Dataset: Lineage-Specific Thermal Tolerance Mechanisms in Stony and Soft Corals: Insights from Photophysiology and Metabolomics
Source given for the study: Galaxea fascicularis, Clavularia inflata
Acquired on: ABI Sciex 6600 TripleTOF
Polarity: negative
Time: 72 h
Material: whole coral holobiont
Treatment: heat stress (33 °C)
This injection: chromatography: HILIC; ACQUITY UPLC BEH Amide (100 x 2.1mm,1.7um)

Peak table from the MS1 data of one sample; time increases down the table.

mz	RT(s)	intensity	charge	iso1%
383.163	46	1.3e6	-	-
168.031	46	1.1e6	-	-
1076.744	46	1.0e6	-	-
136.052	46	1.0e6	-	-
309.207	47	9.8e6	1	20
361.202	47	9.1e6	-	-
93.009	47	8.7e6	-	-
337.239	47	6.1e6	-	-
1071.714	47	5.7e6	1	61
305.176	47	5.2e6	-	-
414.229	47	5.1e6	-	-
392.146	47	4.9e6	-	-
345.171	47	4.6e6	-	-
371.259	47	3.8e6	-	-
254.067	47	2.7e6	-	-
265.218	47	2.6e6	-	-
185.010	47	2.6e6	-	-
303.161	47	2.3e6	-	-
107.036	47	2.1e6	-	-
143.036	47	2.1e6	-	-
96.960	47	2.0e6	-	-
94.981	47	1.8e6	-	-
238.036	47	1.8e6	-	-
97.030	47	1.7e6	-	-
227.165	47	1.5e6	-	-
180.017	47	1.4e6	-	-
379.286	47	1.4e6	-	-
145.052	47	1.3e6	-	-
397.260	47	1.2e6	-	-
177.092	47	1.1e6	-	-
839.499	48	8.5e6	1	48
108.020	48	5.2e6	-	-
287.202	48	5.2e6	-	-
829.466	48	4.5e6	1	76
203.021	48	3.8e6	-	-
1049.729	48	3.6e6	1	51
805.461	48	3.4e6	-	-
152.986	48	3.3e6	-	-
1051.744	48	3.0e6	1	53
544.386	48	3.0e6	-	-
95.025	48	2.3e6	-	-
523.259	48	2.2e6	-	-
1047.714	48	2.2e6	1	66
166.051	48	2.0e6	-	-
311.187	48	1.9e6	-	-
86.001	48	1.5e6	-	-
118.965	48	1.2e6	-	-
72.993	48	1.0e6	-	-
445.309	48	9.4e6	1	22
841.513	48	7.7e6	1	62
345.244	48	5.8e6	-	-
117.929	48	4.9e6	-	-
997.557	48	4.5e6	1	59
89.015	48	3.9e6	-	-
210.023	48	3.8e6	-	-
831.477	48	3.8e6	-	-
112.004	48	3.7e6	-	-
419.208	48	3.3e6	-	-
208.062	48	2.8e6	-	-
261.186	48	2.7e6	-	-
169.087	48	2.7e6	-	-
1021.699	48	2.2e6	-	-
969.526	48	1.6e6	-	-
136.943	48	1.4e6	-	-
853.511	48	1.4e6	-	-
418.263	49	7.5e6	-	-
239.202	49	6.9e6	-	-
295.301	49	4.9e6	-	-
838.512	49	4.8e6	-	-
836.496	49	4.5e6	1	64
1023.713	49	3.4e6	1	65
531.219	49	3.0e6	-	-
793.486	49	2.4e6	-	-
855.525	49	2.3e6	-	-
158.047	49	2.1e6	-	-
85.030	49	1.6e6	-	-
118.927	49	1.4e6	-	-
189.005	49	1.4e6	-	-
115.030	49	1.3e6	-	-
195.041	49	1.1e6	-	-
429.278	50	9.2e6	-	-
247.170	50	7.2e6	-	-
810.479	50	7.1e6	1	66
803.452	50	6.0e6	1	67
812.496	50	5.1e6	1	67
281.285	50	4.6e6	-	-
517.204	50	3.4e6	-	-
82.041	50	3.4e6	-	-
183.031	50	2.9e6	-	-
208.000	50	2.9e6	-	-
857.543	50	1.8e6	-	-
337.104	50	1.6e6	-	-
137.995	50	1.6e6	-	-
253.093	50	1.6e6	-	-
387.149	50	1.6e6	-	-
146.000	50	1.4e6	-	-
234.016	50	1.4e6	-	-
197.082	50	9.9e5	-	-
375.291	50	8.4e6	-	-
129.056	50	7.1e6	-	-
134.000	50	7.1e6	-	-
392.248	50	6.9e6	1	29
827.495	50	6.3e6	-	-
1171.743	50	5.9e6	-	-
373.275	50	5.2e6	-	-
341.212	50	4.2e6	-	-
215.002	50	4.1e6	-	-
769.489	50	4.1e6	-	-
427.262	50	2.9e6	-	-
511.291	50	2.6e6	-	-
113.024	50	2.1e6	-	-
835.563	50	1.8e6	-	-
135.012	50	1.7e6	-	-
172.843	50	1.6e6	-	-
100.004	50	1.5e6	-	-
821.548	50	1.5e6	-	-
136.999	50	1.2e6	-	-
807.530	51	9.7e6	1	61
353.233	51	9.4e6	-	-
401.247	51	7.6e6	1	38
849.400	51	7.0e6	1	57
122.000	51	6.7e6	-	-
253.254	51	3.0e6	-	-
96.009	51	2.3e6	-	-
794.517	51	2.1e6	-	-
327.291	51	2.0e6	-	-
554.272	51	1.9e6	-	-
843.523	51	1.7e6	-	-
170.011	51	1.5e6	-	-
151.015	51	1.1e6	-	-
847.400	52	6.0e6	1	55
391.286	52	5.7e6	-	-
439.180	52	3.8e6	-	-
572.418	52	3.7e6	1	43
409.296	52	3.6e6	-	-
976.686	52	2.8e6	-	-
245.013	52	1.4e6	-	-
168.031	52	1.0e6	-	-
347.259	52	9.5e6	-	-
293.212	52	5.6e6	-	-
709.433	52	4.6e6	-	-
79.957	52	3.2e6	-	-
505.170	53	5.5e6	-	-
462.371	53	4.1e6	-	-
789.357	53	2.5e6	-	-
791.356	53	2.2e6	-	-
875.421	53	2.1e6	-	-
507.168	54	4.1e6	-	-
325.202	54	3.3e6	-	-
321.987	54	2.8e6	-	-
879.389	54	2.2e6	-	-
182.841	54	2.0e6	-	-
907.409	54	1.7e6	-	-
414.167	54	1.5e6	-	-
654.342	54	9.1e6	-	-
483.188	54	8.1e6	1	33
881.389	54	3.4e6	-	-
319.989	54	2.8e6	-	-
485.186	55	9.6e6	1	28
179.844	55	6.3e6	-	-
666.323	55	6.0e6	-	-
245.764	55	2.0e6	-	-
241.768	55	2.0e6	-	-
652.344	56	8.2e6	1	32
175.872	56	6.0e6	-	-
640.326	56	5.4e6	-	-
140.919	56	4.6e6	-	-
196.801	56	2.2e6	-	-
274.822	56	1.7e6	-	-
878.555	56	1.4e6	-	-
638.328	56	4.9e6	1	39
142.917	56	4.7e6	-	-
198.799	56	3.5e6	-	-
655.345	56	3.4e6	-	-
269.981	56	1.6e6	-	-
286.740	56	1.4e6	-	-
179.868	57	5.7e6	-	-
236.756	57	5.0e6	-	-
242.750	57	4.7e6	-	-
832.478	57	3.1e6	-	-
170.920	57	1.5e6	-	-
641.329	58	2.1e6	-	-
845.498	58	1.6e6	-	-
172.918	58	1.3e6	-	-
210.887	58	1.0e6	-	-
181.842	58	7.0e6	-	-
698.367	58	4.7e6	-	-
696.370	58	3.5e6	-	-
176.850	58	3.4e6	-	-
865.543	58	2.8e6	-	-
461.191	58	2.2e6	-	-
200.797	58	1.8e6	-	-
883.406	58	1.3e6	-	-
378.232	58	1.0e6	-	-
684.352	59	2.7e6	-	-
682.355	59	2.7e6	-	-
463.189	59	1.6e6	-	-
610.296	59	1.1e6	-	-
206.004	59	1.1e6	-	-
940.523	59	9.8e5	-	-
862.541	59	8.0e6	1	53
198.006	59	2.3e6	-	-
180.837	59	1.5e6	-	-
958.479	59	1.1e6	-	-
417.147	59	1.0e6	-	-
229.002	60	9.5e6	-	-
243.766	60	3.2e6	-	-
850.525	60	2.7e6	-	-
831.481	60	2.3e6	-	-
848.525	60	1.8e6	-	-
806.479	60	1.6e6	-	-
146.000	60	1.6e6	-	-
137.995	60	1.6e6	-	-
463.378	61	2.2e6	-	-
808.479	61	2.1e6	-	-
256.058	61	1.9e6	-	-
267.983	61	1.5e6	-	-
463.226	61	1.3e6	-	-
612.295	61	1.1e6	-	-
231.016	61	9.2e5	-	-
588.412	61	8.5e6	1	35
267.197	61	7.0e6	-	-
381.265	61	6.2e6	1	32
393.301	61	5.5e6	-	-
385.260	61	3.6e6	-	-
363.254	61	3.1e6	-	-
595.422	61	2.9e6	-	-
407.207	61	2.6e6	-	-
263.165	61	2.0e6	-	-
523.258	61	2.0e6	-	-
375.291	61	1.4e6	-	-
181.052	61	8.0e5	-	-
434.258	62	2.7e6	-	-
227.165	62	2.2e6	-	-
509.184	62	1.8e6	-	-
134.036	62	1.7e6	-	-
277.181	62	1.5e6	-	-
572.417	62	1.4e6	-	-
299.202	62	1.3e6	-	-
935.577	62	9.2e5	-	-
303.233	63	7.9e6	-	-
417.241	63	6.8e6	1	30
293.212	63	5.3e6	1	25
281.249	63	2.8e6	-	-
253.217	63	2.5e6	-	-
227.202	63	2.1e6	-	-
377.197	63	1.9e6	-	-
768.600	63	1.6e6	-	-
507.186	63	1.5e6	-	-
303.161	63	1.1e6	-	-
351.254	63	1.0e6	-	-
302.221	63	8.2e5	-	-
230.006	63	7.9e5	-	-
435.203	63	8.3e6	1	32
291.197	63	7.5e6	-	-
885.483	63	5.2e6	1	53
359.223	63	4.1e6	-	-
409.246	63	2.6e6	-	-
911.499	63	2.6e6	1	57
279.233	63	2.5e6	-	-
998.559	63	1.8e6	-	-
607.381	63	1.6e6	-	-
367.216	63	1.6e6	-	-
118.927	63	1.6e6	-	-
115.004	63	1.6e6	-	-
283.264	64	6.5e6	1	23
351.218	64	3.7e6	-	-
783.619	64	2.8e6	-	-
120.057	64	1.8e6	-	-
136.015	64	1.7e6	-	-
462.299	64	1.7e6	-	-
297.244	64	1.6e6	-	-
347.187	64	1.5e6	-	-
109.041	64	1.4e6	-	-
149.011	64	1.4e6	-	-
100.004	64	1.3e6	-	-
167.036	64	1.0e6	-	-
116.025	65	9.3e6	-	-
315.197	65	5.9e6	-	-
130.041	65	3.9e6	-	-
289.181	65	3.4e6	-	-
277.218	65	2.1e6	-	-
447.325	65	1.7e6	-	-
271.228	65	1.6e6	-	-
113.024	65	1.6e6	-	-
115.051	65	1.4e6	-	-
269.191	65	1.4e6	-	-
329.176	65	1.3e6	-	-
133.016	65	1.2e6	-	-
347.008	65	9.5e5	-	-
84.009	65	9.4e5	-	-
295.228	65	7.6e6	-	-
950.670	65	5.4e6	1	66
79.957	65	5.1e6	-	-
834.548	65	3.7e6	-	-
318.216	65	3.5e6	-	-
391.228	65	2.9e6	-	-
161.995	65	2.7e6	-	-
209.118	65	2.6e6	-	-
1132.836	65	2.2e6	-	-
727.556	65	2.0e6	-	-
348.262	65	2.0e6	-	-
119.036	65	2.0e6	-	-
124.052	65	1.8e6	-	-
113.036	65	1.6e6	-	-
353.233	65	1.6e6	-	-
295.192	65	1.5e6	-	-
230.997	65	1.5e6	-	-
155.071	65	1.3e6	-	-
339.218	66	7.6e6	-	-
157.052	66	2.5e6	-	-
152.996	66	2.5e6	-	-
304.236	66	2.4e6	-	-
141.021	66	2.3e6	-	-
509.241	66	2.2e6	-	-
741.507	66	2.2e6	-	-
93.029	66	2.2e6	-	-
229.058	66	1.7e6	-	-
124.999	66	1.3e6	-	-
835.467	67	2.9e6	-	-
93.021	67	2.0e6	-	-
129.970	67	1.7e6	-	-
134.895	67	1.7e6	-	-
839.496	67	6.8e6	1	58
820.532	67	3.1e6	-	-
112.999	67	2.5e6	-	-
632.457	67	1.9e6	-	-
90.010	68	8.6e6	-	-
837.483	68	6.2e6	1	52
121.004	68	4.4e6	-	-
798.549	68	2.5e6	-	-
553.297	68	2.1e6	-	-
86.001	68	1.5e6	-	-
771.518	69	5.9e6	1	50
665.395	69	4.8e6	-	-
817.512	69	3.9e6	-	-
101.318	69	2.9e6	-	-
110.000	69	2.7e6	-	-
165.989	69	2.1e6	-	-
292.200	69	1.9e6	-	-
265.148	69	1.7e6	-	-
833.544	69	8.7e6	-	-
101.321	69	6.9e6	-	-
783.531	69	4.7e6	1	53
131.036	69	4.2e6	-	-
78.959	69	2.9e6	-	-
375.218	69	2.6e6	-	-
161.010	69	2.4e6	-	-
194.046	69	2.1e6	-	-
401.246	69	2.0e6	-	-
212.002	69	1.7e6	-	-
797.546	70	4.8e6	-	-
188.399	70	3.3e6	-	-
85.054	70	2.4e6	-	-
127.974	70	2.4e6	-	-
251.165	70	2.2e6	-	-
980.717	71	8.9e6	1	57
757.503	71	6.0e6	-	-
805.514	71	3.1e6	-	-
487.280	71	2.9e6	-	-
120.020	71	2.7e6	-	-
779.498	71	2.5e6	-	-
821.536	71	2.2e6	-	-
819.529	71	6.6e6	-	-
89.015	71	6.1e6	-	-
966.702	71	5.2e6	-	-
96.009	71	5.2e6	-	-
391.229	71	3.5e6	-	-
230.013	71	2.5e6	-	-
84.942	71	2.0e6	-	-
792.502	72	7.7e6	-	-
813.483	72	6.3e6	1	45
199.134	72	5.9e6	-	-
117.929	72	5.5e6	-	-
377.214	72	4.9e6	-	-
789.483	72	4.2e6	-	-
491.187	72	4.0e6	-	-
363.231	72	3.1e6	-	-
463.319	72	2.8e6	-	-
149.011	72	1.9e6	-	-
85.166	72	1.8e6	-	-
818.516	72	1.5e6	-	-
128.968	73	9.6e6	-	-
815.498	73	7.0e6	1	47
952.686	73	6.5e6	1	62
477.172	73	5.7e6	-	-
84.830	73	4.9e6	-	-
167.108	73	4.2e6	-	-
436.292	73	2.7e6	-	-
107.036	73	2.4e6	-	-
397.260	73	1.8e6	-	-
281.249	73	1.5e6	-	-
263.166	73	1.3e6	-	-
293.212	73	1.1e6	-	-
118.005	73	8.0e6	-	-
172.025	73	5.0e6	-	-
726.553	73	4.1e6	-	-
140.986	73	3.6e6	-	-
795.518	73	3.6e6	-	-
93.021	73	2.2e6	-	-
